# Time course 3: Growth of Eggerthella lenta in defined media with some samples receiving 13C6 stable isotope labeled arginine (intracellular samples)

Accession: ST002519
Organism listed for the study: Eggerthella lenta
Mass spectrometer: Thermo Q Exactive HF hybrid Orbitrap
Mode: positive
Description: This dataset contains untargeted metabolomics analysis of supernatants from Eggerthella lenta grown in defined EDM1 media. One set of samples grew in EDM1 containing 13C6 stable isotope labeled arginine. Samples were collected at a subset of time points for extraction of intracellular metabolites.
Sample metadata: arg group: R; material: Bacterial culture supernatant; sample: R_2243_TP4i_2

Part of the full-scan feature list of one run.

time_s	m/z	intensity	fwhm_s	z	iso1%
188	272.186	9.0e4	7	-	-
188	139.089	6.6e4	13	-	-
188	118.123	1.4e5	8	-	-
188	214.061	7.7e4	4	-	-
188	182.969	5.4e4	4	-	-
188	140.098	4.6e4	11	-	-
188	132.066	4.5e4	11	-	-
189	198.177	2.8e5	9	-	-
189	197.168	9.5e4	22	-	-
189	214.052	7.9e4	8	-	-
189	99.014	6.5e4	8	-	-
189	140.967	4.3e4	5	-	-
190	240.233	1.0e5	6	-	-
190	196.156	9.4e4	3	-	-
190	214.057	6.5e4	9	-	-
190	141.970	6.2e4	4	-	-
190	404.301	5.0e4	16	-	-
190	449.815	4.9e4	51	-	-
190	146.097	4.0e4	18	-	-
190	202.090	1.2e5	9	-	-
190	192.160	1.1e5	8	-	-
190	197.168	9.6e4	20	-	-
192	196.178	2.4e5	17	-	-
192	214.112	1.9e5	5	-	-
193	187.144	2.5e5	16	1	13
193	144.989	7.4e4	6	-	-
193	186.957	4.0e4	5	-	-
194	106.050	4.5e4	27	-	-
194	196.154	7.2e4	8	-	-
195	141.991	4.7e4	6	-	-
196	196.219	6.9e4	10	-	-
196	183.033	5.3e4	13	-	-
196	160.133	2.2e5	6	1	11
196	89.507	1.4e5	17	-	-
196	124.112	7.3e4	9	-	-
197	184.170	3.5e5	7	1	13
197	183.985	1.1e5	4	-	-
197	184.989	8.7e4	24	-	-
197	214.112	1.9e5	5	-	-
198	141.953	1.8e5	29	-	-
198	196.119	7.7e4	16	-	-
198	182.998	7.1e4	32	-	-
198	197.001	5.9e4	8	-	-
199	214.119	8.3e4	4	-	-
199	214.057	7.5e4	4	-	-
199	145.097	4.3e4	27	-	-
199	152.048	3.9e4	14	-	-
199	146.987	3.9e4	19	-	-
200	214.032	2.9e5	14	1	12
200	170.081	2.4e5	24	-	-
200	214.067	2.2e5	15	-	-
200	208.154	1.5e5	17	-	-
200	181.134	5.8e4	38	-	-
200	209.946	4.8e4	19	-	-
200	320.884	3.9e4	4	-	-
200	237.006	2.1e5	6	-	-
200	144.989	7.7e4	5	-	-
200	74.094	6.0e4	6	-	-
200	377.957	5.8e4	5	-	-
200	164.107	5.4e4	159	-	-
202	214.029	2.1e5	3	-	-
202	213.975	5.1e4	16	-	-
202	328.122	4.9e4	12	-	-
202	228.008	4.3e4	13	-	-
202	78.042	5.1e4	6	-	-
202	130.065	4.8e4	28	-	-
202	297.917	3.9e4	7	-	-
203	214.035	2.5e5	7	-	-
203	215.105	9.8e4	7	-	-
204	198.177	2.5e5	4	-	-
204	219.113	7.1e4	6	-	-
204	142.159	5.4e4	13	-	-
205	200.164	1.1e5	18	-	-
205	72.937	5.7e5	22	-	-
205	139.050	3.9e5	6	-	-
205	196.153	6.4e4	5	-	-
205	213.208	6.2e4	3	-	-
206	108.518	6.4e4	15	-	-
206	74.094	6.0e4	8	-	-
206	182.941	4.8e4	5	-	-
207	196.155	9.4e4	15	-	-
207	182.973	6.4e4	20	-	-
207	99.969	4.1e4	3	-	-
207	343.212	4.0e4	18	-	-
207	214.147	3.1e5	21	-	-
207	260.151	4.1e4	21	-	-
208	214.056	6.6e4	7	-	-
208	320.884	4.5e4	9	-	-
209	77.039	5.6e5	7	-	-
209	214.143	1.7e5	6	-	-
209	215.105	9.9e4	4	-	-
209	99.014	5.7e4	7	-	-
209	244.867	5.2e4	11	-	-
209	246.243	3.9e4	6	-	-
210	300.199	2.3e5	7	2	40
210	99.969	5.4e4	3	-	-
210	144.963	4.0e4	51	-	-
210	183.985	8.0e4	11	-	-
210	144.988	7.6e4	12	-	-
210	196.187	6.9e4	23	-	-
210	183.001	5.0e4	14	-	-
210	223.054	4.7e4	35	-	-
210	238.124	3.9e4	4	-	-
211	214.030	2.0e5	2	-	-
212	96.961	1.1e5	22	-	-
212	140.144	7.4e4	14	-	-
212	214.130	5.0e4	9	-	-
212	318.228	4.5e4	12	-	-
212	213.975	4.4e4	5	-	-
212	119.975	3.9e4	11	-	-
212	258.886	4.0e4	14	-	-
213	194.118	5.1e4	85	-	-
214	214.064	1.1e5	9	-	-
214	214.204	4.2e4	8	-	-
214	99.013	4.2e4	9	-	-
215	197.168	1.0e5	25	-	-
215	99.969	4.5e4	16	-	-
215	182.977	1.5e5	24	-	-
215	140.966	4.1e4	9	-	-
216	196.121	7.5e4	8	-	-
216	215.104	7.4e4	7	-	-
216	219.048	5.9e4	31	-	-
216	371.316	4.1e4	40	-	-
216	88.112	4.7e5	8	1	6
216	150.055	5.4e4	5	-	-
216	437.797	4.4e4	27	-	-
217	80.050	4.0e4	42	-	-
218	99.014	6.5e4	8	-	-
218	77.039	5.0e5	2	1	10
218	214.033	2.9e5	4	1	12
218	253.192	1.4e5	9	-	-
218	137.108	1.4e5	11	-	-
218	366.798	4.5e4	8	-	-
221	77.039	5.5e5	12	-	-
221	214.112	1.9e5	14	-	-
221	214.052	7.2e4	27	-	-
221	198.196	6.7e4	6	-	-
221	140.967	4.2e4	6	-	-
221	117.960	4.0e4	20	-	-
221	165.114	3.9e4	17	-	-
222	144.975	6.1e4	18	-	-
223	198.177	2.8e5	18	-	-
223	141.953	1.6e5	14	-	-
223	144.989	6.6e4	10	-	-
223	234.115	6.5e4	73	-	-
223	214.208	4.3e4	8	-	-
223	197.002	5.9e4	33	-	-
223	140.967	4.6e4	7	-	-
223	227.220	3.9e4	7	-	-
224	214.060	9.2e4	9	-	-
225	214.977	9.6e4	11	-	-
225	214.132	4.9e4	14	-	-
225	146.154	3.9e4	4	-	-
225	213.980	1.7e5	8	-	-
225	255.006	8.5e4	7	-	-
225	359.910	8.3e4	10	-	-
225	196.156	7.9e4	7	-	-
226	213.208	9.0e4	15	-	-
226	61.040	4.8e5	38	-	-
226	121.040	6.8e4	23	-	-
226	99.014	6.4e4	7	-	-
227	196.160	2.4e5	27	-	-
227	196.180	2.1e5	51	-	-
227	144.989	8.6e4	9	-	-
227	239.150	6.1e4	84	-	-
228	198.177	2.8e5	10	-	-
228	182.976	1.6e5	30	-	-
228	148.112	1.1e5	19	-	-
228	320.280	8.0e4	22	-	-
228	88.022	4.3e4	18	-	-
228	210.185	4.3e4	20	-	-
228	110.060	4.2e4	34	-	-
229	214.126	6.1e4	11	-	-
229	182.970	4.8e4	14	-	-
229	336.311	4.3e4	21	-	-
229	198.196	8.5e4	12	-	-
229	184.990	8.1e4	28	-	-
229	74.094	5.6e4	9	-	-
229	437.797	5.4e4	6	-	-
230	114.092	4.8e5	183	-	-
230	214.030	2.6e5	14	-	-
230	146.097	4.2e4	12	-	-
231	214.149	2.2e5	8	1	17
231	196.153	9.0e4	6	-	-
231	193.170	3.9e4	15	-	-
232	243.208	1.3e5	9	-	-
232	214.049	6.7e4	5	-	-
232	141.989	6.0e4	37	-	-
232	214.133	5.5e4	8	-	-
232	78.042	5.2e4	13	-	-
232	197.168	9.6e4	23	-	-
232	160.133	9.4e4	9	-	-
232	196.222	6.1e4	5	-	-
232	140.967	4.2e4	13	-	-
233	77.039	6.0e5	8	-	-
233	74.094	6.4e4	4	-	-
233	188.129	4.3e4	10	-	-
233	432.238	4.3e4	31	-	-
233	214.204	4.2e4	16	-	-
234	192.102	2.5e5	194	-	-
234	182.154	8.8e4	18	-	-
234	438.379	5.0e4	34	-	-
234	304.285	4.9e4	26	-	-
235	183.985	1.2e5	5	-	-
235	99.014	5.1e4	5	-	-
235	200.074	4.3e4	34	-	-
235	77.999	4.3e4	31	-	-
235	214.034	2.9e5	7	1	13
236	215.104	1.0e5	14	-	-
236	119.086	7.8e4	31	-	-
236	214.058	6.5e4	9	-	-
237	197.168	9.2e4	6	-	-
237	258.886	4.6e4	8	-	-
238	331.916	8.7e4	14	-	-
238	217.098	6.8e4	34	-	-
238	464.723	4.3e4	4	-	-
238	193.106	3.9e4	4	-	-
238	140.107	2.6e5	12	-	-
238	112.018	7.6e4	11	-	-
238	100.077	4.2e4	5	-	-
239	215.105	1.1e5	12	-	-
239	99.014	4.4e4	7	-	-
239	158.024	1.0e5	6	-	-
240	92.037	4.9e5	14	-	-
240	198.177	3.0e5	14	-	-
241	196.184	1.1e5	39	-	-
241	441.788	1.0e5	8	2	45
241	139.999	9.8e4	38	-	-
241	338.342	7.2e4	14	-	-
241	198.199	5.2e4	8	-	-
242	144.976	5.9e4	4	-	-
242	146.097	3.9e4	27	-	-
242	182.939	5.3e4	25	-	-
243	77.039	5.8e5	7	1	8
243	162.059	2.3e5	38	-	-
243	159.121	2.1e5	217	-	-
243	128.107	1.8e5	12	-	-
243	190.144	1.4e5	5	-	-
243	215.105	9.3e4	3	-	-
243	278.186	7.5e4	7	-	-
243	170.154	4.0e4	37	-	-
244	197.168	1.1e5	15	-	-
244	140.967	4.1e4	8	-	-
245	99.969	4.6e4	24	-	-
246	214.109	3.5e5	4	-	-
246	183.001	5.2e4	33	-	-
246	215.105	8.2e4	4	-	-
246	148.133	4.1e4	7	-	-
246	176.144	4.0e4	61	-	-
247	214.071	3.8e5	34	-	-
247	196.162	2.2e5	4	-	-
247	182.976	1.4e5	10	-	-
247	214.142	9.9e4	3	-	-
247	214.060	9.4e4	14	-	-
247	214.121	8.0e4	12	-	-
247	100.510	7.5e4	13	-	-
247	100.039	5.1e4	37	-	-
247	60.057	4.7e4	7	-	-
247	99.014	4.5e4	5	-	-
248	112.112	9.9e4	6	-	-
248	260.259	8.5e4	16	-	-
248	233.122	6.6e4	71	-	-
248	116.952	6.3e4	7	-	-
248	88.095	3.9e4	16	-	-
248	77.039	6.2e5	13	-	-
248	198.177	2.6e5	6	-	-
248	214.055	9.4e4	5	-	-
248	214.126	9.3e4	14	-	-
248	198.196	9.1e4	9	-	-
248	196.220	7.5e4	32	-	-
248	228.232	6.0e4	17	-	-
248	186.957	3.9e4	11	-	-
249	75.094	6.8e4	16	-	-
249	99.055	5.5e4	13	-	-
249	225.204	4.0e4	6	-	-
249	86.060	4.1e5	3	1	7
249	196.118	6.6e4	8	-	-
249	145.097	4.4e4	15	-	-
250	214.130	5.5e4	5	-	-
251	184.990	8.4e4	10	-	-
251	144.989	7.4e4	9	-	-
251	165.114	4.5e4	26	-	-
251	214.112	2.6e5	19	-	-
251	331.205	1.9e5	21	-	-
251	78.042	4.9e4	21	-	-
251	214.204	4.5e4	11	-	-
251	135.102	4.4e4	78	-	-
252	215.105	9.6e4	5	-	-
252	242.023	6.1e4	6	-	-
252	140.967	5.4e4	4	-	-
252	117.066	4.3e4	8	-	-
252	143.118	4.0e4	9	-	-
252	214.977	7.1e4	10	-	-
252	394.353	4.8e4	13	-	-
253	219.048	4.8e4	28	-	-
253	142.000	4.3e4	25	-	-
254	74.095	8.0e4	8	-	-
254	99.014	6.5e4	9	-	-
254	74.085	5.6e4	14	-	-
254	232.114	5.6e4	6	-	-
254	64.016	3.9e4	27	-	-
255	74.098	2.0e5	6	-	-
255	196.153	1.1e5	19	-	-
255	74.100	7.2e4	9	-	-
255	278.186	5.3e4	7	-	-
255	106.050	4.3e4	18	-	-
255	332.209	3.9e4	19	-	-
255	198.196	7.9e4	9	-	-
255	60.058	5.3e4	9	-	-
255	125.091	4.9e4	13	-	-
255	154.123	4.7e4	42	-	-
255	160.133	4.7e4	13	-	-
256	72.937	6.9e5	44	-	-
256	197.168	1.2e5	11	-	-
256	176.129	8.7e4	8	-	-
256	196.121	8.0e4	22	-	-
256	300.202	3.9e4	7	-	-
257	97.965	5.2e4	10	-	-
257	213.975	4.4e4	7	-	-
258	214.034	2.9e5	12	-	-
258	184.170	7.8e4	8	-	-
258	214.050	6.4e4	7	-	-
258	404.817	6.4e4	27	-	-
258	141.929	6.0e4	11	-	-
258	245.114	5.5e4	14	-	-
258	182.969	5.3e4	20	-	-
258	260.151	5.1e4	23	-	-
258	69.045	5.5e4	7	-	-
259	219.048	4.8e4	16	-	-
260	239.149	8.1e4	12	-	-
260	140.967	7.2e4	8	-	-
261	214.067	2.4e5	4	-	-
261	141.969	7.0e4	7	-	-
261	144.988	6.7e4	20	-	-
261	214.040	5.9e4	6	-	-
261	183.001	5.6e4	14	-	-
261	213.207	8.5e4	10	-	-
262	99.013	4.9e4	3	-	-
262	139.075	4.5e4	11	-	-
262	214.047	4.4e4	8	-	-
263	77.039	5.4e5	5	-	-
263	196.180	2.4e5	38	-	-
263	215.105	9.2e4	5	-	-
263	152.071	6.5e4	8	-	-
263	60.058	5.9e4	6	-	-
263	248.863	5.4e4	5	-	-
263	194.118	5.2e4	23	-	-
263	214.148	2.8e5	25	1	12
263	198.196	9.9e4	6	-	-
263	104.107	8.5e4	6	-	-
263	217.098	6.4e4	19	-	-
263	99.014	5.4e4	3	-	-
264	228.008	5.5e4	10	-	-
264	124.076	4.9e4	9	-	-
265	142.004	1.3e5	4	-	-
265	237.233	9.8e4	31	-	-
265	197.168	9.6e4	8	-	-
265	431.824	6.9e4	10	-	-
265	227.175	6.4e4	13	-	-
265	214.123	6.3e4	12	-	-
265	151.097	4.8e4	36	-	-
265	183.030	8.2e4	46	-	-
265	60.058	6.2e4	7	-	-
265	184.134	4.6e4	71	-	-
265	100.039	4.2e4	13	-	-
265	202.054	3.9e4	5	-	-
265	460.270	3.8e4	15	-	-
266	87.092	6.1e5	13	-	-
266	214.071	3.2e5	11	-	-
266	182.969	7.8e4	17	-	-
266	196.152	7.6e4	23	-	-
266	99.014	5.6e4	4	-	-
266	112.967	4.1e4	4	-	-
267	182.978	2.7e5	9	-	-
267	196.162	2.6e5	21	-	-
267	214.112	1.9e5	6	-	-
267	97.965	7.4e4	10	-	-
267	111.985	7.1e4	42	-	-
267	193.170	4.9e4	6	-	-
267	200.075	4.9e4	9	-	-
267	192.160	4.4e4	4	-	-
267	99.968	4.1e4	9	-	-
267	213.213	1.4e5	15	-	-
267	158.024	1.3e5	8	-	-
267	215.104	1.1e5	17	-	-
267	197.168	1.0e5	22	-	-
267	198.196	9.1e4	17	-	-
267	94.065	5.3e4	20	-	-
267	196.190	4.5e4	10	-	-
267	188.107	3.9e4	9	-	-
268	227.220	4.6e4	14	-	-
268	101.107	1.7e5	17	-	-
269	224.012	2.3e5	49	-	-
269	441.788	1.4e5	9	2	66
269	214.067	1.4e5	3	-	-
269	184.540	3.9e4	5	-	-
270	214.205	5.8e4	11	-	-
271	136.062	1.6e5	12	-	-
271	142.004	1.6e5	7	-	-
271	307.900	1.2e5	58	-	-
